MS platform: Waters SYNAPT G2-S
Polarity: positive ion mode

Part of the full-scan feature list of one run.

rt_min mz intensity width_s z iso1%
3.06 347.818 1.2e2 6 - -
3.08 208.955 1.6e2 14 - -
3.08 261.907 1.6e2 18 - -
3.08 160.915 1.5e2 56 - -
3.08 313.846 1.5e2 29 - -
3.08 160.973 1.3e2 21 - -
3.08 225.108 1.1e2 26 - -
3.08 241.952 9.6e1 15 - -
3.08 250.922 7.6e1 18 - -
3.10 184.978 1.7e2 16 - -
3.10 119.089 1.4e2 7 - -
3.10 248.951 1.1e2 8 - -
3.10 319.084 9.9e1 12 - -
3.10 180.914 9.8e1 9 - -
3.10 298.846 8.1e1 10 - -
3.13 144.958 1.6e2 51 - -
3.13 304.900 1.6e2 32 - -
3.13 172.950 1.6e2 11 - -
3.13 298.874 1.6e2 17 - -
3.13 277.918 1.5e2 14 - -
3.13 244.924 1.4e2 13 - -
3.13 132.903 1.4e2 29 - -
3.13 232.951 1.3e2 24 - -
3.13 363.042 1.3e2 29 - -
3.13 260.911 1.2e2 9 - -
3.13 236.903 9.1e1 7 - -
3.13 200.914 7.9e1 8 - -
3.14 169.922 1.7e2 14 - -
3.14 217.118 1.4e2 37 - -
3.14 267.894 9.5e1 7 - -
3.14 302.882 9.5e1 8 - -
3.14 294.917 8.1e1 11 - -
3.16 260.915 1.7e2 19 - -
3.16 196.954 1.6e2 15 - -
3.16 327.860 1.5e2 41 - -
3.16 212.933 1.5e2 24 - -
3.16 193.931 1.4e2 11 - -
3.16 188.923 1.4e2 31 - -
3.16 303.079 1.2e2 23 - -
3.16 189.938 1.1e2 12 - -
3.16 260.068 8.5e1 10 - -
3.18 127.034 1.5e2 15 - -
3.18 182.989 1.4e2 16 - -
3.18 217.856 1.4e2 10 - -
3.18 173.131 1.4e2 43 - -
3.18 277.878 1.3e2 22 - -
3.18 220.871 1.3e2 19 - -
3.18 248.877 1.2e2 7 - -
3.18 276.894 1.1e2 10 - -
3.18 261.888 9.9e1 5 - -
3.18 168.973 8.9e1 10 - -
3.19 232.956 1.7e2 18 - -
3.19 224.915 1.7e2 16 - -
3.19 185.911 1.4e2 42 - -
3.19 161.009 1.2e2 14 - -
3.19 278.902 1.1e2 11 - -
3.19 262.892 1.1e2 7 - -
3.19 226.920 1.1e2 8 - -
3.19 217.951 9.4e1 8 - -
3.19 274.911 8.7e1 10 - -
3.21 293.107 1.7e2 36 - -
3.21 304.905 1.7e2 11 - -
3.21 172.974 1.4e2 34 - -
3.21 300.872 1.3e2 19 - -
3.21 180.910 1.3e2 11 - -
3.21 244.918 1.1e2 19 - -
3.21 258.894 1.1e2 7 - -
3.21 182.903 1.0e2 20 - -
3.21 373.810 9.6e1 15 - -
3.23 220.904 1.6e2 92 - -
3.23 284.896 1.4e2 12 - -
3.23 182.969 1.3e2 57 - -
3.23 233.071 1.2e2 8 - -
3.23 220.178 1.2e2 10 - -
3.23 300.295 1.2e2 6 - -
3.23 225.108 1.1e2 26 - -
3.24 282.050 1.6e2 26 - -
3.24 220.111 1.5e2 27 - -
3.24 172.917 1.2e2 9 - -
3.24 284.889 1.2e2 5 - -
3.24 258.860 1.1e2 13 - -
3.24 347.815 9.1e1 10 - -
3.27 173.960 1.6e2 12 - -
3.27 230.926 1.6e2 10 - -
3.27 261.130 1.0e2 7 - -
3.27 151.922 8.4e1 7 - -
3.29 179.917 1.6e2 20 - -
3.29 179.908 1.6e2 6 - -
3.29 248.860 1.4e2 22 - -
3.29 264.903 1.4e2 17 - -
3.29 163.905 1.2e2 41 - -
3.29 527.235 1.2e2 15 - -
3.31 221.160 1.5e2 16 - -
3.31 154.994 1.2e2 33 - -
3.31 153.003 1.2e2 11 - -
3.31 235.869 1.2e2 16 - -
3.31 186.900 1.2e2 16 - -
3.31 167.032 8.9e1 9 - -
3.32 295.835 1.4e2 31 - -
3.32 237.906 1.3e2 29 - -
